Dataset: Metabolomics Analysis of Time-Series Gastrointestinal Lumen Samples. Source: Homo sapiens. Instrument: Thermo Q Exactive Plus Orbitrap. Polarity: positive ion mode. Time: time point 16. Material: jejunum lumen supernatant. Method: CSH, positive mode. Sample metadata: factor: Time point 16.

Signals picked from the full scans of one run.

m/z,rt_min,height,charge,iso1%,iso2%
214.113,9.62,2.2e5,-,-,-
214.065,9.62,2.2e5,-,-,-
213.229,9.64,1.8e5,-,-,-
761.645,9.65,2.6e5,1,60,-
196.160,9.65,1.7e5,-,-,-
139.124,9.66,7.0e5,-,-,-
350.256,9.68,1.4e5,-,-,-
196.182,9.68,1.7e5,-,-,-
352.247,9.69,1.7e5,-,-,-
214.037,9.70,4.8e5,-,-,-
142.004,9.70,4.0e5,-,-,-
320.257,9.71,5.8e5,-,-,-
318.242,9.71,4.3e5,-,-,-
217.106,9.71,2.5e5,-,-,-
385.381,9.71,1.6e5,-,-,-
744.855,9.71,1.6e5,-,-,-
534.454,9.71,1.3e5,-,-,-
196.181,9.72,1.8e5,-,-,-
566.891,9.72,1.3e5,-,-,-
252.047,9.73,2.1e5,-,-,-
232.115,9.73,1.2e5,-,-,-
215.106,9.74,1.2e5,-,-,-
803.547,9.75,5.5e5,1,53,-
745.649,9.75,2.4e5,-,-,-
214.113,9.75,2.3e5,-,-,-
702.866,9.76,1.2e5,-,-,-
602.863,9.78,1.1e5,-,-,-
1231.349,9.79,1.4e5,1,68,-
1202.340,9.80,3.4e5,1,107,-
291.244,9.80,1.3e5,-,-,-
200.193,9.81,1.7e5,-,-,-
140.998,9.81,1.4e5,-,-,-
159.027,9.82,1.7e5,-,-,-
600.848,9.82,1.2e5,-,-,-
131.163,9.83,8.7e5,-,-,-
214.150,9.84,7.6e5,-,-,-
214.071,9.84,3.2e5,-,-,-
214.116,9.84,1.7e5,-,-,-
743.633,9.84,1.7e5,1,42,-
196.160,9.84,1.5e5,-,-,-
